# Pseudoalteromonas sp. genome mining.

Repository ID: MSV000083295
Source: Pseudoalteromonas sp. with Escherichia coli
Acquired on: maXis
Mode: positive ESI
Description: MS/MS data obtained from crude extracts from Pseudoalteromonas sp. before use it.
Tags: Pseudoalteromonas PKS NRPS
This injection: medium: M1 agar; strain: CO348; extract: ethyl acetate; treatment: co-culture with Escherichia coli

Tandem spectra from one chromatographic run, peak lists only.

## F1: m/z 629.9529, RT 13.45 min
MZ = 157.122, 215.161, 223.065, 299.055, 355.069, 357.073, 359.032, 429.084, 429.278, 430.293, 545.373, 563.371, 627.669, 627.911
RelativeIntensity = 999, 251, 573, 195, 522, 220, 200, 161, 188, 197, 167, 203, 171, 193

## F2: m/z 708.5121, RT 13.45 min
MZ = 439.203, 495.263, 496.257, 551.321, 552.328, 553.318, 607.389, 608.390, 663.455, 664.454, 680.470, 705.432, 706.504, 708.514
RelativeIntensity = 108, 702, 150, 999, 151, 122, 446, 192, 472, 220, 92, 130, 96, 146

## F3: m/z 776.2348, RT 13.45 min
MZ = 223.061, 266.996, 281.051, 285.008, 299.060, 300.059, 341.017, 355.068, 356.067, 357.065, 359.029, 371.102, 372.101, 429.087
RelativeIntensity = 307, 155, 237, 202, 360, 132, 195, 999, 277, 224, 360, 325, 111, 195

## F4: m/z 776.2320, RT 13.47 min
MZ = 223.062, 225.044, 281.050, 285.009, 299.060, 341.015, 355.070, 356.068, 357.069, 359.028, 360.029, 371.099, 372.102, 429.086
RelativeIntensity = 269, 105, 195, 180, 376, 208, 999, 377, 170, 291, 100, 244, 104, 216

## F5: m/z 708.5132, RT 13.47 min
MZ = 439.200, 441.221, 495.263, 496.272, 551.328, 552.329, 553.336, 607.391, 608.398, 663.450, 664.461, 665.473, 705.442, 708.508
RelativeIntensity = 82, 63, 544, 262, 672, 276, 108, 999, 327, 449, 255, 77, 84, 150

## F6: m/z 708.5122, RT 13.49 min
MZ = 383.148, 439.202, 495.265, 496.269, 551.327, 552.333, 553.330, 607.391, 608.392, 609.395, 663.452, 664.457, 705.454, 708.520
RelativeIntensity = 97, 327, 999, 384, 970, 559, 74, 715, 511, 126, 979, 302, 79, 261

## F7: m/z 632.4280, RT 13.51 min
MZ = 157.121, 158.134, 185.131, 215.163, 225.043, 233.180, 371.241, 389.251, 599.454, 611.412, 629.404, 630.070, 630.437, 632.428
RelativeIntensity = 67, 19, 19, 46, 24, 28, 27, 28, 22, 23, 22, 20, 30, 999

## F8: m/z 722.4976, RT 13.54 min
MZ = 95.086, 439.206, 495.263, 496.269, 551.325, 552.240, 552.336, 607.389, 608.397, 663.450, 664.446, 685.436, 686.432, 720.482
RelativeIntensity = 25, 56, 154, 61, 254, 26, 28, 183, 107, 83, 39, 999, 42, 48

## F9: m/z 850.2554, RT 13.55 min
MZ = 225.041, 281.051, 285.011, 299.061, 341.020, 355.070, 356.072, 357.068, 359.026, 371.096, 415.031, 429.084, 430.087, 445.114
RelativeIntensity = 125, 134, 184, 348, 139, 999, 300, 163, 282, 376, 122, 135, 147, 130

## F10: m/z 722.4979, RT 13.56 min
MZ = 439.202, 495.261, 496.262, 551.327, 552.334, 607.395, 608.398, 609.402, 663.467, 664.454, 685.432, 686.434, 720.474, 720.987
RelativeIntensity = 66, 169, 38, 173, 72, 120, 55, 42, 72, 60, 999, 39, 90, 44

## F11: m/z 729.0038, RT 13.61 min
MZ = 117.087, 186.122, 233.171, 609.305, 685.430, 686.441, 687.439, 703.445, 725.823, 726.179, 726.360, 727.380, 727.480, 729.001
RelativeIntensity = 119, 97, 47, 56, 999, 848, 352, 58, 91, 71, 52, 73, 66, 606

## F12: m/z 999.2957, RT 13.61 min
MZ = 223.063, 281.051, 299.056, 341.017, 355.068, 356.076, 357.066, 359.022, 371.103, 372.110, 373.103, 429.085, 445.117, 503.096
RelativeIntensity = 291, 180, 325, 180, 999, 335, 310, 219, 425, 141, 114, 255, 135, 134

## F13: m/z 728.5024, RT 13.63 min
MZ = 117.085, 175.132, 233.168, 291.221, 429.288, 685.431, 686.434, 687.441, 725.450, 725.513, 725.839, 726.349, 726.505, 728.495
RelativeIntensity = 45, 104, 58, 40, 55, 354, 232, 63, 42, 50, 47, 55, 41, 999

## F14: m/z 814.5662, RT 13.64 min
MZ = 157.099, 173.150, 186.124, 214.154, 215.148, 231.200, 235.156, 653.296, 810.608, 811.509, 811.605, 812.511, 812.588, 814.570
RelativeIntensity = 91, 118, 257, 125, 144, 138, 101, 94, 108, 179, 144, 165, 169, 999

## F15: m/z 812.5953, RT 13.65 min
MZ = 115.109, 117.089, 129.064, 173.154, 175.134, 177.116, 231.192, 331.221, 613.416, 809.622, 809.868, 810.215, 810.604, 810.653
RelativeIntensity = 576, 926, 361, 834, 806, 431, 327, 364, 344, 999, 476, 423, 501, 341

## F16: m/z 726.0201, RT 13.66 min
MZ = 115.072, 117.091, 159.116, 175.129, 186.121, 215.145, 233.176, 244.161, 291.208, 684.769, 685.432, 686.435, 687.454, 723.475
RelativeIntensity = 123, 199, 140, 499, 311, 156, 199, 173, 127, 142, 999, 699, 189, 124

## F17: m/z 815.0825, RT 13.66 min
MZ = 117.089, 173.147, 177.111, 185.136, 291.206, 321.879, 380.754, 612.888, 811.517, 811.601, 812.420, 812.513, 812.594, 813.526
RelativeIntensity = 402, 999, 312, 317, 423, 336, 320, 301, 595, 460, 341, 695, 484, 997

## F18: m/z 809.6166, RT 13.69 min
MZ = 115.112, 117.091, 173.154, 175.124, 177.108, 185.136, 197.076, 227.125, 231.189, 273.185, 748.517, 807.192, 807.551, 809.623
RelativeIntensity = 169, 241, 291, 110, 116, 156, 118, 90, 136, 90, 107, 134, 134, 999

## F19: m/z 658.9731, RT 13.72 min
MZ = 157.117, 175.137, 205.159, 215.159, 227.139, 253.149, 267.127, 273.204, 447.285, 466.304, 487.323, 525.901, 638.394, 656.922
RelativeIntensity = 999, 276, 301, 373, 398, 258, 291, 516, 346, 276, 343, 267, 386, 364

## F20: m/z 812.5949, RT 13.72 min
MZ = 115.114, 117.089, 173.150, 214.153, 231.194, 243.178, 272.193, 307.242, 429.311, 487.317, 545.336, 776.539, 809.602, 810.617
RelativeIntensity = 171, 192, 443, 194, 133, 237, 149, 119, 142, 145, 115, 113, 999, 711

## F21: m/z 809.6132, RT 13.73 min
MZ = 117.090, 124.080, 157.119, 173.153, 369.260, 429.280, 543.393, 561.442, 601.239, 805.553, 806.180, 807.529, 807.586, 809.613
RelativeIntensity = 92, 47, 43, 239, 62, 39, 40, 40, 41, 49, 53, 39, 42, 999

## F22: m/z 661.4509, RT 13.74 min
MZ = 105.069, 157.121, 158.124, 175.125, 215.164, 361.247, 391.259, 411.277, 429.272, 495.259, 497.373, 654.436, 659.759, 661.453
RelativeIntensity = 40, 59, 56, 59, 59, 40, 35, 38, 39, 43, 40, 38, 94, 999

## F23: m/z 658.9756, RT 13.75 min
MZ = 115.076, 157.120, 177.121, 215.162, 369.287, 371.234, 390.252, 409.347, 439.285, 499.251, 619.494, 621.410, 632.419, 655.087
RelativeIntensity = 376, 937, 480, 999, 268, 456, 274, 298, 236, 253, 701, 298, 239, 301

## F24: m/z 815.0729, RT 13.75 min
MZ = 115.112, 117.087, 173.153, 185.131, 214.152, 243.176, 347.272, 543.399, 811.099, 811.621, 812.522, 812.605, 813.540, 815.072
RelativeIntensity = 68, 67, 157, 54, 92, 62, 49, 69, 44, 91, 75, 75, 164, 999

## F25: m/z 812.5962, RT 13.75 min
MZ = 115.109, 117.093, 173.151, 174.151, 214.158, 231.194, 233.172, 243.176, 272.195, 371.242, 543.385, 809.614, 810.612, 812.595
RelativeIntensity = 240, 189, 538, 161, 169, 517, 298, 276, 186, 197, 190, 999, 856, 665

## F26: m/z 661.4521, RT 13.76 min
MZ = 147.110, 157.119, 191.099, 193.111, 288.187, 429.281, 503.316, 551.329, 607.403, 617.316, 634.453, 659.469, 659.785, 661.449
RelativeIntensity = 15, 63, 16, 17, 15, 48, 18, 23, 15, 16, 16, 28, 20, 999

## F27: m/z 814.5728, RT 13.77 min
MZ = 115.112, 173.153, 174.157, 185.131, 214.157, 231.195, 243.175, 289.233, 810.612, 811.537, 811.629, 812.304, 812.583, 814.567
RelativeIntensity = 52, 247, 39, 85, 63, 134, 81, 45, 66, 39, 61, 39, 51, 999

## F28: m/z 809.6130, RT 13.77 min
MZ = 102.129, 173.149, 174.159, 272.199, 311.224, 313.279, 331.210, 371.241, 501.340, 525.264, 614.349, 747.521, 754.373, 809.608
RelativeIntensity = 71, 198, 63, 68, 63, 90, 62, 126, 73, 76, 59, 66, 63, 999

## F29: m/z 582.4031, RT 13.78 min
MZ = 102.123, 151.112, 214.148, 231.191, 239.115, 249.158, 282.286, 371.240, 423.202, 429.286, 523.274, 538.394, 580.464, 582.399
RelativeIntensity = 40, 45, 45, 76, 49, 42, 49, 58, 63, 49, 59, 41, 40, 999

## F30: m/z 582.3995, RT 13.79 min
MZ = 115.107, 117.088, 173.154, 186.050, 206.148, 231.191, 268.235, 308.325, 323.139, 524.259, 540.265, 545.397, 580.401, 582.402
RelativeIntensity = 38, 42, 58, 36, 46, 38, 30, 46, 29, 50, 29, 32, 69, 999

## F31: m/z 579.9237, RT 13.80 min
MZ = 102.128, 173.147, 197.077, 259.167, 295.272, 369.084, 369.257, 489.229, 523.252, 534.358, 577.326, 577.473
RelativeIntensity = 727, 938, 522, 483, 422, 389, 422, 416, 500, 405, 522, 999

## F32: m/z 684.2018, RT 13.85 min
MZ = 167.055, 207.040, 221.083, 225.043, 239.096, 299.060, 341.021, 343.009, 355.067, 359.028, 360.025, 361.026, 429.089, 430.087
RelativeIntensity = 302, 246, 310, 377, 355, 339, 542, 335, 797, 999, 358, 294, 879, 344

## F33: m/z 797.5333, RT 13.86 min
MZ = 135.082, 143.046, 173.150, 274.995, 481.259, 501.331, 614.418, 749.421, 759.573, 793.510, 794.484, 795.361, 795.519, 797.533
RelativeIntensity = 83, 77, 67, 72, 66, 86, 68, 67, 101, 136, 139, 158, 695, 999

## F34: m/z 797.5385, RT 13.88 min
MZ = 137.105, 173.149, 217.085, 506.343, 549.862, 697.465, 705.348, 751.498, 793.530, 794.448, 794.504, 795.339, 795.524, 797.532
RelativeIntensity = 79, 92, 66, 90, 80, 78, 64, 75, 81, 61, 116, 162, 618, 999

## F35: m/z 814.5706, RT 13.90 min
MZ = 115.108, 173.152, 185.133, 214.151, 231.195, 233.172, 243.175, 272.202, 289.235, 429.276, 812.081, 812.540, 812.588, 814.569
RelativeIntensity = 46, 80, 66, 39, 55, 36, 82, 37, 40, 37, 52, 31, 31, 999

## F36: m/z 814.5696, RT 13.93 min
MZ = 115.108, 117.090, 173.153, 185.133, 214.158, 231.195, 347.274, 359.255, 427.317, 811.513, 812.091, 812.524, 812.580, 814.571
RelativeIntensity = 45, 41, 134, 44, 30, 39, 32, 30, 27, 31, 36, 49, 36, 999

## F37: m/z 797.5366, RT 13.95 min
MZ = 227.200, 474.983, 511.415, 532.699, 670.968, 717.221, 765.513, 780.498, 793.494, 794.523, 795.339, 795.515, 795.878, 797.532
RelativeIntensity = 78, 64, 60, 66, 51, 55, 62, 54, 105, 100, 160, 416, 50, 999

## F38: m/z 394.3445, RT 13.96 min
MZ = 134.096, 135.099, 147.000, 150.097, 224.104, 224.134, 293.186, 309.180, 314.203, 323.255, 348.229, 349.210, 375.209, 394.345
RelativeIntensity = 115, 70, 54, 55, 115, 107, 54, 55, 46, 45, 66, 64, 47, 999

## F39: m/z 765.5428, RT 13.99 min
MZ = 101.071, 102.127, 166.990, 198.142, 339.182, 659.420, 717.386, 733.983, 762.466, 762.535, 763.025, 763.535, 763.678, 765.540
RelativeIntensity = 136, 199, 49, 54, 46, 50, 49, 51, 78, 56, 94, 110, 45, 999

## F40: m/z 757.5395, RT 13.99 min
MZ = 215.122, 299.081, 409.298, 429.087, 477.995, 482.308, 617.134, 691.514, 697.539, 718.481, 754.522, 755.182, 755.418, 755.564
RelativeIntensity = 477, 417, 412, 403, 378, 567, 522, 532, 368, 437, 572, 592, 527, 999

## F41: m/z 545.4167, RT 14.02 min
MZ = 132.982, 175.029, 218.156, 219.071, 230.123, 233.074, 254.896, 291.192, 292.198, 367.206, 457.376, 527.334, 529.411, 545.412
RelativeIntensity = 30, 30, 34, 38, 29, 40, 39, 356, 64, 33, 33, 35, 34, 999

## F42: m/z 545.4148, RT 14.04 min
MZ = 115.110, 151.066, 158.133, 186.081, 216.913, 278.164, 291.190, 292.193, 293.190, 307.155, 341.178, 369.797, 543.381, 545.417
RelativeIntensity = 41, 53, 43, 46, 54, 52, 485, 158, 97, 40, 42, 44, 43, 999

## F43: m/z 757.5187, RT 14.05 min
MZ = 115.069, 175.132, 186.123, 189.165, 238.966, 263.147, 519.319, 571.484, 691.498, 754.514, 755.049, 755.446, 755.495, 757.518
RelativeIntensity = 44, 28, 47, 46, 39, 30, 31, 32, 86, 30, 47, 45, 82, 999

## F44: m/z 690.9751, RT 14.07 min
MZ = 212.158, 251.029, 352.894, 358.237, 369.159, 425.929, 474.312, 664.437, 671.933, 673.499, 675.282, 688.450, 688.781, 690.972
RelativeIntensity = 28, 32, 35, 41, 26, 30, 27, 28, 34, 28, 31, 32, 72, 999

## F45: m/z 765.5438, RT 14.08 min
MZ = 102.064, 251.098, 272.101, 596.044, 597.468, 631.412, 721.321, 740.835, 762.514, 762.583, 762.696, 763.531, 764.039, 765.542
RelativeIntensity = 42, 42, 60, 52, 41, 50, 60, 44, 53, 64, 47, 75, 62, 999

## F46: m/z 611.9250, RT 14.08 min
MZ = 129.088, 131.002, 175.156, 237.068, 361.185, 455.283, 509.243, 510.081, 571.026, 609.061, 609.152, 609.418, 610.404, 611.919
RelativeIntensity = 59, 61, 51, 65, 55, 83, 51, 63, 62, 96, 64, 119, 127, 999

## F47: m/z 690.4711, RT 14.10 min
MZ = 99.045, 157.121, 208.891, 216.921, 226.950, 372.244, 555.316, 648.433, 665.104, 687.113, 687.431, 687.459, 688.781, 690.474
RelativeIntensity = 20, 55, 22, 23, 19, 21, 22, 18, 19, 17, 18, 20, 37, 999

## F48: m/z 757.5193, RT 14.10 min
MZ = 163.151, 166.082, 224.056, 226.947, 417.318, 487.332, 501.347, 691.510, 727.486, 747.016, 755.179, 755.560, 755.861, 757.520
RelativeIntensity = 22, 19, 19, 26, 19, 18, 18, 72, 19, 18, 22, 25, 30, 999

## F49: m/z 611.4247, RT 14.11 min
MZ = 132.987, 165.048, 226.952, 252.041, 268.960, 361.001, 419.220, 512.377, 586.405, 593.344, 608.899, 609.413, 609.487, 611.424
RelativeIntensity = 30, 22, 58, 24, 26, 23, 23, 37, 23, 24, 35, 87, 22, 999

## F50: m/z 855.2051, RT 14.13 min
MZ = 223.062, 226.950, 266.995, 299.060, 355.081, 356.072, 358.067, 523.243, 785.730, 834.238, 837.566, 851.545, 852.657, 855.207
RelativeIntensity = 30, 97, 42, 51, 67, 70, 31, 29, 35, 37, 31, 39, 29, 999

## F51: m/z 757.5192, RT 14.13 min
MZ = 158.965, 216.924, 226.947, 282.971, 338.893, 352.901, 362.917, 420.889, 430.918, 488.873, 537.322, 691.508, 755.510, 757.518
RelativeIntensity = 39, 41, 52, 26, 22, 49, 34, 25, 25, 24, 28, 24, 35, 999

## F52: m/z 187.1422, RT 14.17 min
MZ = 96.043, 98.055, 106.065, 124.072, 126.087, 127.092, 142.084, 143.090, 146.082, 151.027, 160.088, 171.137, 172.072, 173.112
RelativeIntensity = 224, 200, 65, 71, 296, 78, 999, 66, 69, 63, 61, 66, 64, 81

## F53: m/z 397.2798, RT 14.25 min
MZ = 112.071, 178.084, 194.081, 206.118, 208.094, 234.109, 236.123, 266.143, 279.164, 291.168, 292.172, 336.226, 337.228, 397.278
RelativeIntensity = 50, 31, 72, 46, 35, 111, 65, 37, 37, 764, 128, 999, 199, 57

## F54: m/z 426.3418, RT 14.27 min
MZ = 103.123, 126.094, 167.096, 180.102, 279.167, 280.153, 298.164, 324.229, 324.327, 336.223, 381.285, 382.228, 382.260, 426.345
RelativeIntensity = 104, 87, 91, 111, 184, 222, 337, 96, 228, 177, 999, 151, 125, 794

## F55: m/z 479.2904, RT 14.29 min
MZ = 140.071, 159.082, 166.049, 182.081, 183.077, 184.059, 197.128, 215.180, 253.195, 295.207, 323.193, 432.198, 477.270, 479.288
RelativeIntensity = 657, 341, 404, 464, 501, 306, 357, 266, 273, 324, 333, 375, 392, 999

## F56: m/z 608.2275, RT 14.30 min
MZ = 459.156, 521.199, 539.201, 543.319, 549.191, 551.190, 561.326, 567.195, 568.198, 569.195, 585.210, 586.213, 605.451, 606.467
RelativeIntensity = 189, 267, 212, 263, 385, 502, 381, 999, 352, 329, 784, 378, 189, 281

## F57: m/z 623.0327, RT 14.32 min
MZ = 331.951, 351.955, 393.971, 395.965, 413.979, 415.972, 455.988, 475.993, 477.991, 478.985, 540.006, 541.007, 558.013, 623.029
RelativeIntensity = 180, 55, 184, 72, 151, 98, 132, 194, 274, 53, 774, 149, 322, 999

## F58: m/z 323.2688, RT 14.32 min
MZ = 109.096, 166.052, 173.009, 206.149, 222.042, 269.203, 269.706, 276.875, 278.208, 300.740, 301.243, 301.745, 308.332, 323.273
RelativeIntensity = 117, 127, 170, 111, 115, 272, 299, 143, 189, 999, 405, 251, 147, 122

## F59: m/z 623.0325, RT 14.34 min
MZ = 331.949, 351.953, 393.967, 413.975, 415.980, 455.988, 457.985, 475.996, 477.991, 478.981, 540.005, 541.005, 558.018, 623.033
RelativeIntensity = 87, 100, 275, 124, 125, 100, 89, 192, 391, 88, 992, 137, 365, 999

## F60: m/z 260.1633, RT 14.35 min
MZ = 110.974, 125.086, 126.094, 146.092, 149.054, 164.102, 169.130, 178.119, 180.106, 185.075, 194.080, 215.105, 224.128, 252.120
RelativeIntensity = 659, 523, 676, 807, 528, 698, 567, 777, 563, 925, 698, 999, 654, 777

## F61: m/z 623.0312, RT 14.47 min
MZ = 289.941, 331.954, 351.959, 393.971, 413.974, 414.966, 415.969, 455.987, 475.991, 477.987, 540.005, 541.007, 558.015, 623.032
RelativeIntensity = 72, 85, 63, 214, 107, 53, 155, 178, 199, 330, 930, 97, 264, 999

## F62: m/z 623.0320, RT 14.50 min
MZ = 289.942, 331.950, 351.956, 393.970, 413.974, 415.969, 455.989, 457.982, 475.991, 477.989, 540.005, 541.007, 558.017, 623.031
RelativeIntensity = 71, 93, 86, 263, 118, 132, 145, 64, 150, 404, 924, 110, 318, 999

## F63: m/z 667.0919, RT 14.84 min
MZ = 115.051, 168.005, 175.121, 214.985, 267.947, 269.929, 335.378, 393.994, 477.998, 540.005, 558.023, 622.028, 623.029, 624.038
RelativeIntensity = 30, 27, 27, 24, 27, 25, 30, 33, 45, 107, 53, 999, 118, 31

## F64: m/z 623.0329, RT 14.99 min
MZ = 289.943, 331.951, 351.959, 393.970, 413.974, 415.973, 455.987, 475.993, 477.989, 478.987, 540.005, 541.013, 558.015, 623.031
RelativeIntensity = 63, 108, 91, 216, 126, 131, 155, 190, 338, 54, 933, 74, 302, 999

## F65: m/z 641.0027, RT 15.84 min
MZ = 178.916, 193.152, 308.143, 326.828, 397.847, 405.988, 459.827, 487.954, 514.446, 551.848, 581.738, 593.781, 602.022, 603.025
RelativeIntensity = 239, 242, 239, 274, 417, 229, 245, 229, 356, 235, 264, 242, 999, 477

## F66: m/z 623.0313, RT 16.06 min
MZ = 289.943, 331.951, 351.957, 353.953, 393.969, 413.978, 415.970, 455.986, 475.993, 477.988, 540.006, 541.011, 558.017, 623.032
RelativeIntensity = 68, 101, 94, 61, 195, 109, 121, 161, 206, 365, 874, 127, 318, 999

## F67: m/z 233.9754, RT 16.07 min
MZ = 130.924, 132.938, 148.932, 150.953, 158.929, 166.944, 167.916, 168.928, 180.927, 184.956, 194.943, 202.966, 204.937, 212.949
RelativeIntensity = 374, 553, 232, 106, 243, 999, 133, 146, 160, 397, 122, 169, 239, 295

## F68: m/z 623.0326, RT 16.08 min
MZ = 289.941, 331.953, 351.960, 353.956, 393.970, 413.977, 415.972, 455.987, 475.994, 477.989, 540.006, 541.009, 558.018, 623.034
RelativeIntensity = 84, 105, 81, 72, 226, 159, 136, 192, 223, 356, 999, 107, 300, 983

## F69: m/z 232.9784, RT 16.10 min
MZ = 130.922, 130.957, 132.939, 148.933, 166.944, 167.913, 176.930, 178.924, 184.956, 192.943, 194.939, 195.940, 204.932, 212.949
RelativeIntensity = 230, 139, 639, 232, 630, 117, 451, 133, 513, 123, 999, 206, 359, 635

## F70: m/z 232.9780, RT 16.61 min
MZ = 130.922, 132.940, 148.938, 158.926, 164.949, 166.945, 176.931, 180.922, 184.954, 194.939, 202.964, 203.938, 204.935, 212.951
RelativeIntensity = 684, 495, 183, 299, 227, 863, 194, 364, 999, 347, 205, 208, 284, 408

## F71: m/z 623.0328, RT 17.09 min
MZ = 290.927, 331.952, 351.959, 353.955, 393.971, 413.977, 415.972, 455.986, 475.991, 477.988, 540.005, 541.005, 558.016, 623.032
RelativeIntensity = 58, 114, 73, 65, 226, 171, 144, 201, 197, 377, 953, 131, 308, 999

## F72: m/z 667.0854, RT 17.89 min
MZ = 393.971, 477.992, 540.009, 558.020, 622.030, 623.033
RelativeIntensity = 22, 26, 106, 33, 999, 114

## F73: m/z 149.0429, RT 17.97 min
MZ = 104.982, 115.000, 116.993, 120.977, 121.969, 122.982, 128.963, 130.919, 133.013, 134.008, 135.012, 135.866, 138.982, 149.042
RelativeIntensity = 196, 210, 68, 79, 55, 71, 102, 67, 999, 160, 147, 74, 64, 102

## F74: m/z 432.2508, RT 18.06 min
MZ = 125.070, 137.069, 138.072, 182.127, 183.130, 216.995, 221.163, 246.965, 249.157, 266.224, 385.162, 387.197, 388.185, 432.250
RelativeIntensity = 102, 655, 80, 577, 103, 46, 148, 55, 278, 75, 54, 297, 57, 999

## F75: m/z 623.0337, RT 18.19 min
MZ = 289.940, 331.954, 351.958, 393.967, 413.976, 415.973, 455.986, 457.981, 475.993, 477.990, 540.006, 541.009, 558.016, 623.031
RelativeIntensity = 71, 120, 89, 197, 144, 133, 180, 70, 210, 379, 909, 102, 298, 999

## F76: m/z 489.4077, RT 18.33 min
MZ = 153.029, 183.089, 191.073, 195.072, 197.078, 230.235, 317.960, 409.260, 426.333, 441.312, 444.350, 445.347, 446.356, 489.410
RelativeIntensity = 61, 70, 54, 78, 57, 53, 56, 64, 83, 68, 999, 256, 165, 566

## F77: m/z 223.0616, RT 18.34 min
MZ = 95.088, 123.077, 126.109, 137.960, 147.013, 155.977, 156.985, 157.089, 161.110, 165.020, 177.959, 190.996, 207.029, 208.034
RelativeIntensity = 206, 179, 185, 194, 243, 219, 177, 176, 186, 176, 348, 532, 999, 516

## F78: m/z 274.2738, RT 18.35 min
MZ = 106.086, 109.063, 115.983, 142.983, 148.086, 151.110, 167.114, 173.080, 191.909, 235.172, 254.248, 255.247, 256.259, 274.270
RelativeIntensity = 78, 106, 80, 103, 74, 68, 90, 74, 70, 75, 85, 70, 178, 999

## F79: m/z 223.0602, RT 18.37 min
MZ = 122.042, 129.066, 138.055, 177.954, 178.068, 179.115, 182.958, 191.000, 194.004, 199.867, 207.031, 207.952, 208.027, 209.009
RelativeIntensity = 80, 77, 85, 127, 94, 102, 80, 254, 81, 76, 999, 90, 133, 591

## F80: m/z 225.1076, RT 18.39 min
MZ = 102.949, 109.063, 113.965, 116.948, 137.010, 148.952, 187.963, 190.996, 191.181, 192.979, 199.106, 207.030, 208.029, 209.029
RelativeIntensity = 222, 220, 252, 215, 230, 242, 344, 344, 193, 267, 257, 714, 999, 749

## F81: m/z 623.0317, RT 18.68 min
MZ = 331.952, 351.962, 393.970, 413.975, 415.971, 455.985, 457.979, 475.994, 477.988, 478.989, 540.005, 541.009, 558.018, 623.032
RelativeIntensity = 107, 93, 187, 127, 115, 186, 79, 260, 363, 68, 994, 97, 292, 999

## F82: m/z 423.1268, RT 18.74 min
MZ = 111.080, 154.081, 155.046, 167.036, 176.996, 184.169, 211.117, 224.027, 276.178, 319.204, 333.132, 334.126, 377.137, 423.123
RelativeIntensity = 65, 74, 83, 69, 77, 104, 77, 69, 69, 62, 567, 62, 61, 999

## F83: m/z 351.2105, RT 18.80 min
MZ = 133.099, 151.107, 165.025, 176.114, 181.099, 197.125, 197.931, 208.093, 278.282, 279.295, 304.299, 306.134, 349.192, 351.207
RelativeIntensity = 69, 85, 84, 78, 67, 75, 78, 83, 999, 95, 230, 131, 100, 96

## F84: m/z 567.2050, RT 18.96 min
MZ = 169.095, 173.076, 229.143, 235.897, 254.185, 265.156, 272.181, 323.145, 363.032, 431.219, 477.213, 478.213, 564.359, 567.206
RelativeIntensity = 47, 46, 80, 50, 54, 46, 59, 59, 52, 64, 205, 128, 50, 999

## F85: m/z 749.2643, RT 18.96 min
MZ = 95.085, 112.078, 146.058, 189.107, 236.136, 254.125, 477.274, 517.266, 539.238, 652.399, 659.264, 660.271, 704.256, 749.263
RelativeIntensity = 64, 72, 66, 66, 63, 78, 138, 79, 66, 68, 152, 106, 102, 999

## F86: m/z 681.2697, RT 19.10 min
MZ = 102.069, 115.076, 146.094, 168.104, 173.080, 277.221, 517.267, 545.269, 591.289, 654.408, 660.140, 678.448, 679.461, 681.274
RelativeIntensity = 61, 76, 74, 60, 55, 63, 73, 86, 199, 54, 54, 88, 163, 999

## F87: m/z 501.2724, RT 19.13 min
MZ = 185.090, 206.038, 211.027, 233.084, 297.135, 333.080, 369.189, 375.292, 459.268, 461.275, 486.313, 499.249, 499.289, 501.275
RelativeIntensity = 62, 66, 60, 55, 90, 49, 54, 51, 57, 112, 61, 100, 62, 999

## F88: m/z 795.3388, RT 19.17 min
MZ = 173.075, 451.352, 499.235, 501.269, 659.346, 705.341, 706.336, 719.356, 749.327, 759.561, 760.559, 761.557, 793.502, 795.344
RelativeIntensity = 33, 29, 29, 52, 31, 72, 55, 30, 50, 46, 42, 30, 27, 999

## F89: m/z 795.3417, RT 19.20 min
MZ = 133.081, 177.108, 253.978, 257.004, 263.127, 463.247, 501.282, 555.249, 705.352, 749.336, 759.565, 761.566, 793.595, 795.342
RelativeIntensity = 92, 77, 84, 75, 80, 75, 86, 87, 121, 76, 169, 83, 119, 999

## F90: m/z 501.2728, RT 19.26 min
MZ = 103.013, 130.050, 141.078, 169.118, 206.042, 295.069, 307.145, 335.179, 455.226, 461.268, 462.283, 483.275, 499.245, 501.270
RelativeIntensity = 69, 103, 72, 74, 233, 83, 82, 84, 111, 85, 79, 96, 123, 999

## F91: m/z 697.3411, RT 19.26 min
MZ = 133.095, 154.126, 174.055, 223.071, 276.085, 290.109, 291.146, 351.216, 397.259, 400.761, 499.253, 523.245, 666.927, 697.337
RelativeIntensity = 75, 74, 102, 82, 74, 89, 76, 137, 86, 84, 80, 83, 98, 999
